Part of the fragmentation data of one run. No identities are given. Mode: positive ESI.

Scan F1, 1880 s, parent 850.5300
184.054	0.10
392.377	0.21
393.316	0.14
394.390	0.08
659.439	0.07
660.545	0.10
665.674	0.20
672.471	0.06
678.594	0.29
690.486	0.09
698.647	0.06
708.576	0.07
709.638	0.22
732.676	0.42
746.586	0.07
782.686	0.11
791.578	0.29
800.675	0.36
807.554	0.12
814.693	0.21
818.675	0.26
832.625	1.00

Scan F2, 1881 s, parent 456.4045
295.240	0.11
313.300	0.02
396.289	0.02
397.409	1.00
398.424	0.10
426.810	0.02
439.388	0.08

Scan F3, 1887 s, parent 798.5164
183.998	0.12
389.320	0.02
392.298	0.05
407.371	0.10
409.318	0.02
435.402	0.03
530.296	0.02
546.457	0.02
558.480	0.04
613.631	0.04
639.584	0.06
657.593	0.31
737.703	0.03
738.629	0.05
739.543	0.04
754.648	0.05
755.693	0.03
762.588	0.08
780.609	1.00
781.443	0.03

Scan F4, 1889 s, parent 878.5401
183.997	0.10
341.260	0.07
364.360	0.05
481.560	0.05
521.594	0.05
594.495	0.73
618.679	0.06
640.478	0.40
666.637	0.07
684.566	0.06
693.701	0.06
695.734	0.11
712.510	0.57
719.892	0.05
737.699	0.10
789.651	0.12
790.636	0.13
819.687	1.00
835.709	0.11
842.707	0.06
846.648	0.06
860.672	0.43

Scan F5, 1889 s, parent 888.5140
95.085	0.03
105.070	0.03
109.101	0.03
131.085	0.05
169.102	0.02
184.073	1.00
185.079	0.03
195.948	0.02
206.757	0.03
341.305	0.21
395.312	0.03
425.331	0.05
505.404	0.03
514.352	0.03
515.359	0.04
558.585	0.03
613.327	0.03
629.430	0.03
705.509	0.12
705.718	0.02
741.206	0.02
829.497	0.05

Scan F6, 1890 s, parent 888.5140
341.409	0.45
425.393	0.29
545.469	0.90
557.528	0.37
581.528	0.16
599.459	0.23
629.606	0.15
643.616	0.17
656.517	0.32
668.523	0.88
669.495	0.17
670.562	0.33
680.576	0.23
704.550	0.15
712.488	0.17
747.597	0.69
752.634	0.14
770.570	0.16
829.612	0.69
852.646	0.17
856.759	0.23
870.610	1.00

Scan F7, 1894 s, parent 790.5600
183.951	0.44
184.986	0.03
605.590	0.16
649.653	0.08
650.533	0.81
689.713	0.02
690.583	0.73
712.675	0.03
713.617	0.03
754.603	0.09
756.637	0.02
758.653	0.03
771.729	0.16
772.648	1.00
773.586	0.02

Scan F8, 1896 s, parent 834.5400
341.372	0.21
342.371	0.10
378.361	0.11
439.468	0.10
562.522	0.09
575.690	0.15
639.722	0.09
641.733	0.15
657.667	0.16
659.724	0.15
675.702	0.31
693.210	0.10
693.826	0.27
704.739	0.10
739.685	0.12
775.606	0.44
782.748	0.21
791.765	0.12
798.657	0.38
799.954	0.10
800.721	0.58
816.674	1.00

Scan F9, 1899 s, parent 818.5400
183.954	0.08
633.684	0.04
641.695	0.04
659.607	0.05
675.772	0.03
676.768	0.02
677.628	0.13
678.672	0.04
717.723	0.02
718.633	0.11
739.592	0.02
757.439	0.02
759.566	0.16
760.701	0.04
764.703	0.02
775.524	0.05
782.682	0.19
784.736	0.03
786.623	0.02
800.666	1.00
801.629	0.02

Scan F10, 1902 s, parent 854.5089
120.966	0.05
145.998	0.04
164.008	0.11
184.073	1.00
341.304	0.04
345.203	0.07
443.253	0.09
515.272	0.05
558.315	0.06
585.377	0.04
625.406	0.28
643.415	0.04
671.520	0.07
683.350	0.06
695.485	0.14
713.494	0.17
723.384	0.33
748.414	0.09
766.426	0.12
795.472	0.04
811.469	0.09
854.521	0.10

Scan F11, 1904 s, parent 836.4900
184.098	0.03
313.327	0.02
411.433	0.08
651.659	0.10
653.614	0.07
670.522	0.02
677.700	0.04
678.622	0.03
695.628	0.37
713.580	0.16
757.703	0.02
775.587	0.10
777.576	1.00
778.680	0.21
782.747	0.03
792.595	0.03
793.607	0.60
800.620	0.14
802.652	0.03
804.701	0.04
818.650	0.45

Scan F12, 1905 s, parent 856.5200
183.984	0.11
310.289	0.03
663.796	0.02
679.509	0.05
697.654	0.09
715.622	0.16
733.641	0.05
738.700	0.05
768.611	0.05
795.721	0.03
796.673	0.03
797.707	0.16
804.764	0.02
806.732	0.03
812.628	0.04
813.618	0.18
820.672	0.36
822.183	0.03
822.823	0.07
824.761	0.05
838.668	1.00
839.371	0.04

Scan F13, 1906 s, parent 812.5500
125.000	0.03
146.982	0.03
184.073	1.00
341.305	0.02
628.462	0.11
629.474	0.41
753.465	0.08

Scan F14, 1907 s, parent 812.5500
184.037	0.12
364.376	0.04
530.398	0.05
572.201	0.03
627.682	0.08
629.632	0.04
640.647	0.03
653.617	0.04
670.552	0.03
671.580	0.17
689.593	0.04
751.605	0.03
752.609	0.20
753.560	1.00
754.566	0.06
769.631	0.02
776.551	0.06
780.629	0.07
793.723	0.04
794.617	0.74
795.497	0.05
812.559	0.03

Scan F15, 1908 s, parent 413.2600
129.050	0.03
181.052	0.03
188.984	0.12
207.042	0.06
251.276	0.03
269.327	0.06
283.155	0.03
301.141	1.00
302.218	0.07
313.235	0.06
321.380	0.05
325.290	0.04
339.253	0.15
343.350	0.06
353.319	0.13
367.357	0.08
381.459	0.04
395.292	0.48
396.390	0.15
397.887	0.05
401.422	0.04
403.753	0.03

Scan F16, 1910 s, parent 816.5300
183.997	0.09
392.334	0.03
639.625	0.05
657.668	0.07
674.684	0.02
675.649	0.24
676.591	0.11
716.618	0.21
737.515	0.05
755.671	0.04
757.632	0.03
762.607	0.02
780.640	0.17
798.071	0.07
798.687	1.00

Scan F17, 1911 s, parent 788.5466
183.957	0.74
407.375	0.02
496.409	0.02
548.301	0.03
603.624	0.06
647.613	0.07
650.572	0.02
688.545	0.12
711.568	0.10
729.556	0.02
756.596	0.10
769.697	0.03
770.629	1.00

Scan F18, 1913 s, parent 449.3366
123.097	0.04
142.126	0.08
207.184	0.05
299.187	0.05
337.842	0.05
343.231	0.07
375.332	0.06
379.315	0.08
388.205	0.04
389.312	0.65
390.313	0.20
391.262	0.12
403.386	0.26
407.320	0.28
408.212	0.28
413.468	0.11
416.305	0.05
418.805	0.12
431.371	1.00
432.453	0.05
433.205	0.11
438.675	0.05

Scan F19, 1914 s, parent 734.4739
183.996	0.12
340.247	0.06
347.306	0.05
476.281	0.09
494.300	0.72
496.439	0.05
562.542	0.08
580.597	0.09
591.885	0.05
593.584	0.12
620.574	0.10
634.560	0.30
636.536	0.16
654.592	0.05
674.860	0.09
675.532	0.33
678.579	0.05
690.610	0.07
691.530	0.26
706.571	0.14
716.568	1.00
717.549	0.04

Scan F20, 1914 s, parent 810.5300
146.982	0.05
184.073	0.31
340.167	0.06
372.193	0.07
627.459	1.00
751.452	0.13

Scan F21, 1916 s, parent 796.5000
184.073	1.00
185.077	0.03
315.195	0.02
341.305	0.04
612.467	0.05
613.480	0.30
655.492	0.11
736.458	0.03
737.472	0.26
778.503	0.02

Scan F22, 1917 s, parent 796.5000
184.043	0.15
390.337	0.02
405.328	0.02
407.374	0.03
433.314	0.03
530.422	0.02
556.489	0.06
611.677	0.03
613.640	0.09
637.658	0.06
655.576	0.40
696.614	0.03
698.745	0.04
720.509	0.03
735.662	0.03
736.625	0.13
737.583	1.00
753.632	0.04
760.585	0.05
762.709	0.02
777.657	0.05
778.635	0.82

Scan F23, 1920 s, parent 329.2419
151.168	0.12
175.096	0.11
180.869	0.15
193.102	0.08
195.034	0.06
197.132	0.12
211.224	0.08
232.175	0.08
243.263	0.07
247.041	0.24
251.066	0.71
253.037	0.99
254.124	0.13
255.215	0.56
265.314	0.07
268.257	0.34
269.186	0.10
273.206	0.34
283.211	0.16
284.205	0.11
311.179	0.67
312.307	1.00

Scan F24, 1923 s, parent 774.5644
183.980	0.17
534.373	0.25
594.501	0.02
633.687	0.06
674.510	0.03
715.586	0.02
738.554	0.04
756.641	1.00

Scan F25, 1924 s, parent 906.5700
184.021	0.07
392.394	0.06
515.412	0.03
621.724	0.05
622.565	1.00
662.662	0.07
668.583	0.85
674.613	0.36
682.613	0.11
688.590	0.26
694.690	0.03
712.667	0.10
716.633	0.08
717.632	0.04
734.796	0.04
740.648	0.03
746.621	0.15
846.782	0.04
847.644	0.21
848.614	0.09
874.817	0.06
888.703	0.62

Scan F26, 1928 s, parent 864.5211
341.327	0.67
439.391	1.00
453.368	0.12
479.425	0.52
485.393	0.38
491.461	0.32
505.465	0.16
529.378	0.09
533.482	0.10
562.462	0.13
563.462	0.14
571.367	0.08
577.485	0.14
580.452	0.17
602.424	0.21
614.460	0.15
626.466	0.21
632.465	0.14
646.505	0.11
723.542	0.53
805.608	0.27
846.626	0.84

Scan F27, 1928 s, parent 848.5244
95.085	0.03
99.044	0.03
107.049	0.04
121.065	0.08
129.054	0.11
149.059	0.05
155.010	0.04
157.050	0.03
159.080	0.03
163.075	0.06
173.081	0.21
177.091	0.03
184.073	1.00
185.076	0.03
225.112	0.03
267.123	0.03
294.315	0.22
297.133	0.06
341.304	0.15
392.292	0.30
665.513	0.24
789.504	0.03

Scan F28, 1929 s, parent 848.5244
267.232	0.07
294.357	0.13
297.238	0.06
341.350	0.22
392.381	1.00
439.446	0.14
457.330	0.14
477.509	0.06
479.583	0.07
580.417	0.07
616.558	0.12
630.595	0.09
658.597	0.13
670.568	0.08
688.684	0.20
702.575	0.12
707.728	0.24
788.706	0.07
789.699	0.36
812.788	0.08
816.748	0.08
830.691	0.70

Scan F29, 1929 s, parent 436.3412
98.984	0.14
117.078	0.08
117.850	0.09
125.000	0.34
149.023	1.00
167.034	0.15
184.073	0.54
201.767	0.09
422.748	0.09

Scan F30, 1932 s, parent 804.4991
183.986	0.33
313.278	0.34
413.292	0.84
414.322	0.75
491.543	0.78
503.579	0.25
517.436	0.15
527.454	0.12
545.503	0.20
614.491	0.60
619.642	0.19
626.444	0.29
632.563	0.09
644.443	0.23
658.575	0.14
662.898	0.09
663.642	0.47
680.647	0.08
745.580	0.24
772.731	0.20
785.727	0.12
786.676	1.00

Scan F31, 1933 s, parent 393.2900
135.848	0.04
149.023	0.39
150.026	0.32
151.027	0.14
152.981	0.03
155.009	0.07
158.863	0.03
167.034	0.04
170.805	0.04
208.210	0.03
236.146	0.04
236.232	0.04
239.128	0.04
263.176	0.04
274.855	0.03
277.957	0.04
294.315	0.14
295.318	0.39
307.231	0.04
318.264	0.04
376.759	0.04
393.295	1.00

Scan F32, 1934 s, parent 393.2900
113.093	0.23
114.119	0.27
148.906	0.79
149.990	0.85
151.031	0.41
154.990	0.16
166.977	0.37
167.978	0.24
168.948	0.22
263.177	0.21
273.182	0.05
279.107	0.11
280.217	0.75
281.220	1.00
294.292	0.09
295.310	0.25
301.266	0.08
319.303	0.06
333.364	0.24
352.343	0.11
375.356	0.72
376.444	0.09

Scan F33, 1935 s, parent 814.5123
125.000	0.02
184.073	1.00
217.122	0.04
289.180	0.03
297.185	0.05
315.196	0.10
333.206	0.03
341.305	0.27
389.232	0.04
395.316	0.03
407.243	0.03
631.490	0.03
655.493	0.08
673.504	0.22

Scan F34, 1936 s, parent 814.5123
184.037	0.07
341.380	0.06
591.688	0.03
655.691	0.16
673.667	1.00
674.578	0.04
714.624	0.14
753.660	0.05
754.733	0.05
755.660	0.05
770.612	0.02
778.696	0.20
780.746	0.02
795.926	0.06
796.707	0.64

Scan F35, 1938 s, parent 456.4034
295.313	0.12
397.415	1.00
398.434	0.06

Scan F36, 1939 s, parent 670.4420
163.030	0.04
187.029	0.04
205.030	0.02
279.145	1.00
392.308	0.73
402.245	0.02
529.492	0.25
652.500	0.33

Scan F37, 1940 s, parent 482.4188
157.012	0.13
209.249	0.09
223.192	0.12
227.126	0.10
241.206	0.20
255.230	0.22
256.214	0.28
269.161	0.39
283.212	0.46
297.241	0.49
303.376	0.24
311.290	0.33
325.242	0.39
339.344	0.43
341.377	0.18
353.318	0.25
367.300	0.25
381.279	0.15
423.354	0.81
424.497	0.27
464.379	1.00
465.407	0.50

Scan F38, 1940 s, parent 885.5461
95.086	0.04
120.966	0.30
125.000	0.07
145.998	0.08
164.008	0.24
184.073	0.98
185.077	0.04
219.003	0.04
341.305	0.10
395.316	0.05
439.343	0.11
443.253	0.17
461.323	1.00
479.338	0.06
513.354	0.33
527.370	0.16
559.300	0.32
585.367	0.04
602.243	0.05
611.326	0.06
657.428	0.05
703.489	0.23

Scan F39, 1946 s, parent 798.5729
183.985	0.09
389.258	0.03
392.348	0.10
407.263	0.15
466.344	0.07
530.372	0.02
558.399	0.07
639.587	0.06
657.605	0.15
698.621	0.03
737.448	0.02
738.580	0.07
739.585	0.09
755.663	0.02
762.632	0.06
780.617	1.00

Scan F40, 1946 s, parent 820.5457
125.000	0.03
146.982	0.07
173.081	0.04
184.073	0.99
637.479	1.00
679.489	0.09
761.471	0.17
777.465	0.03

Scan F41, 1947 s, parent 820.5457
183.987	0.06
364.399	0.11
536.418	0.02
637.636	0.16
654.505	0.05
679.608	0.07
697.672	0.03
761.621	1.00
762.554	0.02
777.601	0.07
784.680	0.02
788.670	0.07
802.694	0.21

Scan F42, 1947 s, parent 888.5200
95.085	0.02
142.027	0.05
155.011	0.03
159.065	0.03
164.009	0.03
184.073	1.00
267.267	0.03
310.312	0.02
341.304	0.23
395.307	0.03
425.326	0.22
439.343	0.02
461.327	0.03
462.323	0.03
477.355	0.03
560.307	0.03
561.310	0.05
603.343	0.02
604.346	0.04
629.421	0.02
705.506	0.40
829.497	0.28

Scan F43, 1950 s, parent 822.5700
183.971	0.09
392.329	0.08
413.299	0.05
431.275	0.22
554.458	0.02
556.292	0.02
582.422	0.09
637.650	0.04
639.685	0.06
663.674	0.03
681.609	0.16
698.717	0.04
699.632	0.03
762.687	0.04
763.618	0.50
764.739	0.04
778.811	0.04
779.645	0.07
786.696	0.12
790.693	0.06
804.624	1.00

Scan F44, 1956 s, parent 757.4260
184.072	0.60
185.056	0.11
473.441	0.07
480.503	0.08
516.344	0.08
517.432	0.05
574.714	0.06
615.690	0.06
616.560	0.30
623.614	0.19
633.716	0.08
659.716	0.17
697.649	0.22
698.587	0.78
699.635	0.19
713.825	0.09
714.710	0.11
735.868	0.10
738.947	0.10
739.619	1.00
740.415	0.15
747.312	0.05

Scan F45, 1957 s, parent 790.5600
184.011	0.44
364.334	0.08
365.334	0.11
366.417	0.08
508.371	0.04
550.324	0.04
605.687	0.30
634.650	0.04
649.785	0.14
650.598	0.28
690.628	0.44
731.609	0.03
732.775	0.03
738.730	0.06
747.680	0.04
754.831	0.10
755.832	0.06
756.809	0.10
758.740	0.05
771.841	0.06
772.688	1.00
773.802	0.04

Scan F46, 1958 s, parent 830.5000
184.000	0.30
339.334	0.13
392.405	0.12
439.407	0.06
517.521	0.17
590.487	0.07
604.544	0.08
640.629	0.15
645.797	0.10
670.610	0.06
671.641	0.13
689.675	0.35
712.663	0.08
770.696	0.08
771.665	0.08
778.614	0.07
780.718	0.10
787.622	0.07
794.730	0.21
796.717	0.17
798.719	0.17
812.704	1.00

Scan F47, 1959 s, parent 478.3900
139.072	0.11
193.129	0.16
209.176	0.17
316.324	0.20
337.156	0.16
338.235	0.10
341.404	1.00
342.275	0.12
343.176	0.10
369.357	0.22
377.349	0.11
404.260	0.10
415.334	0.11
419.424	0.72
420.296	0.30
421.379	0.16
424.433	0.14
442.409	0.28
443.545	0.12
448.512	0.17
461.342	1.00
462.471	0.18

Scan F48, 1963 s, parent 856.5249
183.953	0.12
341.316	0.24
479.474	0.05
559.648	0.06
668.612	0.06
679.783	0.08
697.701	0.25
715.617	0.33
768.644	0.06
786.771	0.05
795.662	0.05
796.593	0.05
797.709	0.14
802.651	0.11
804.786	0.10
806.723	0.05
813.152	0.08
813.820	0.14
820.698	0.39
822.623	0.25
824.768	0.06
838.699	1.00

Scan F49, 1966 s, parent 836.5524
120.966	0.03
123.117	0.04
136.052	0.11
146.982	0.15
184.073	0.49
341.305	0.05
356.227	0.02
373.196	0.02
383.254	0.04
411.311	0.04
419.231	0.12
443.254	0.02
565.386	0.10
653.474	1.00
677.473	0.03
695.484	0.36
713.493	0.05

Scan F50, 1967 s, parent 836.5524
184.105	0.03
411.455	0.05
419.321	0.05
651.654	0.11
653.643	0.07
677.744	0.02
678.613	0.03
695.650	0.17
713.641	0.05
748.591	0.06
759.731	0.04
775.674	0.04
776.732	0.03
777.612	1.00
778.695	0.09
784.830	0.02
792.640	0.03
793.613	0.25
800.633	0.19
802.721	0.04
804.636	0.04
818.660	0.32

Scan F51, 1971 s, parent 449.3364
163.092	0.07
179.037	0.11
180.191	0.09
239.260	0.09
247.223	0.09
267.172	0.07
342.323	0.09
351.279	0.08
361.407	0.11
375.400	0.13
376.244	0.12
387.409	0.08
390.354	0.11
410.424	0.10
413.370	0.14
419.506	0.19
422.978	0.08
431.397	1.00
432.279	0.14
433.305	0.11
438.489	0.08
439.738	0.20

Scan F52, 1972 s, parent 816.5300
184.023	0.10
310.365	0.03
341.354	0.06
392.366	0.04
407.288	0.04
548.330	0.03
639.647	0.05
642.569	0.02
657.661	0.15
674.753	0.04
675.669	0.36
676.612	0.11
716.622	0.18
737.646	0.04
755.594	0.07
757.520	0.04
773.693	0.03
780.689	0.15
782.709	0.05
784.783	0.03
798.655	1.00

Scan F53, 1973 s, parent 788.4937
184.008	0.89
266.289	0.12
284.275	0.04
364.315	0.84
389.355	0.05
407.341	0.09
425.402	0.05
518.446	0.04
548.372	0.08
580.568	0.05
598.655	0.05
602.613	0.03
603.638	0.26
616.655	0.05
647.726	0.20
729.634	0.04
734.709	0.04
736.654	0.13
752.673	0.09
754.639	0.23
756.606	0.08
770.670	1.00

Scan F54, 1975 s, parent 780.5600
184.023	0.47
341.345	0.05
391.445	0.02
440.389	0.03
496.399	0.02
512.384	0.02
514.428	0.06
540.368	0.03
557.651	0.03
581.642	0.02
639.041	0.07
639.674	1.00
682.652	0.06
721.607	0.14
737.697	0.06
761.651	0.05
762.654	0.67
763.640	0.03

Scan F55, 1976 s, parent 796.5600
183.993	0.36
341.413	0.02
390.343	0.02
407.313	0.03
527.431	0.03
530.399	0.03
556.448	0.06
611.632	0.05
613.594	0.03
637.662	0.04
655.623	0.46
696.675	0.06
698.723	0.05
737.630	0.41
738.485	0.03
753.640	0.06
760.741	0.06
762.671	0.02
763.693	0.03
764.626	0.05
778.654	1.00
779.747	0.03

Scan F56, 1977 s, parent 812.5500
183.978	0.26
341.376	0.04
364.270	0.03
372.200	0.03
373.311	0.03
421.317	0.04
572.320	0.06
627.619	0.27
629.666	0.05
671.646	0.32
689.746	0.04
714.647	0.04
752.763	0.07
753.548	0.50
754.603	0.06
768.752	0.06
769.645	0.03
776.639	0.11
779.689	0.05
780.617	0.11
794.573	1.00
795.624	0.09

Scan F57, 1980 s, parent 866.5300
341.368	0.20
342.411	0.15
439.438	0.29
440.447	0.35
441.448	0.35
480.522	0.09
481.500	0.15
486.535	0.17
487.559	0.17
493.553	0.09
564.527	0.09
581.489	0.08
582.528	0.10
604.585	0.08
627.563	0.10
628.608	0.13
681.693	0.07
707.788	0.11
725.746	0.32
807.716	0.49
830.687	0.12
848.646	1.00

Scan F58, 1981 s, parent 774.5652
184.004	0.16
534.379	0.18
633.634	0.08
634.576	0.08
674.595	0.18
738.604	0.03
756.661	1.00

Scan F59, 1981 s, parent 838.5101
125.000	0.03
184.073	1.00
339.196	0.02
341.305	0.16
425.328	0.02
431.244	0.02
654.476	0.03
655.489	0.37
661.481	0.02
679.490	0.10
697.501	0.36
715.511	0.05
777.466	0.04
779.483	0.09
795.479	0.06

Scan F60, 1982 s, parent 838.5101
183.959	0.07
341.304	0.06
421.338	0.03
482.430	0.05
653.729	0.10
655.572	0.05
679.753	0.15
697.666	0.94
700.562	0.14
715.622	0.12
750.646	0.03
759.721	0.04
761.693	0.04
777.668	0.11
778.809	0.07
779.601	0.59
780.681	0.05
794.586	0.05
795.589	0.41
802.603	0.30
806.733	0.04
820.603	1.00

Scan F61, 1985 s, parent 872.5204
184.063	0.08
392.319	0.33
481.415	0.09
604.341	0.07
652.623	0.09
687.638	0.12
689.707	0.14
696.617	0.13
700.711	0.06
712.711	0.12
726.577	0.08
731.585	0.22
754.575	0.12
785.635	0.12
812.596	0.08
813.608	1.00
814.694	0.08
822.791	0.10
829.525	0.07
838.632	0.08
840.659	0.16
854.631	0.79

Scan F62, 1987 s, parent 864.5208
95.049	0.04
95.085	0.05
97.101	0.03
99.044	0.06
109.101	0.03
123.117	0.03
124.076	0.03
151.112	0.15
155.010	0.04
171.065	0.03
173.081	0.07
184.073	0.19
227.128	0.03
267.268	0.04
310.310	0.07
341.305	0.34
395.316	0.09
439.341	1.00
485.346	0.09
491.373	0.05
563.392	0.03
681.505	0.07

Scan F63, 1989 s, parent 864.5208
341.333	0.53
395.433	0.06
439.391	1.00
453.429	0.08
479.456	0.21
485.434	0.35
491.450	0.17
505.449	0.08
529.436	0.14
562.430	0.12
563.488	0.06
577.527	0.06
580.467	0.18
591.481	0.04
602.512	0.06
614.466	0.07
626.564	0.13
632.442	0.06
646.582	0.06
723.625	0.27
805.647	0.10
846.603	0.53

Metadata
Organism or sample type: Papio anubis
Acquired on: LTQ Orbitrap Velos (Thermo Scientific)
Study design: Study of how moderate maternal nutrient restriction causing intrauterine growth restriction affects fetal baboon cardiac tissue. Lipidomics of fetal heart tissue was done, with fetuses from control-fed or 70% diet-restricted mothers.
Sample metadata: material: fetal cardiac tissue
Project: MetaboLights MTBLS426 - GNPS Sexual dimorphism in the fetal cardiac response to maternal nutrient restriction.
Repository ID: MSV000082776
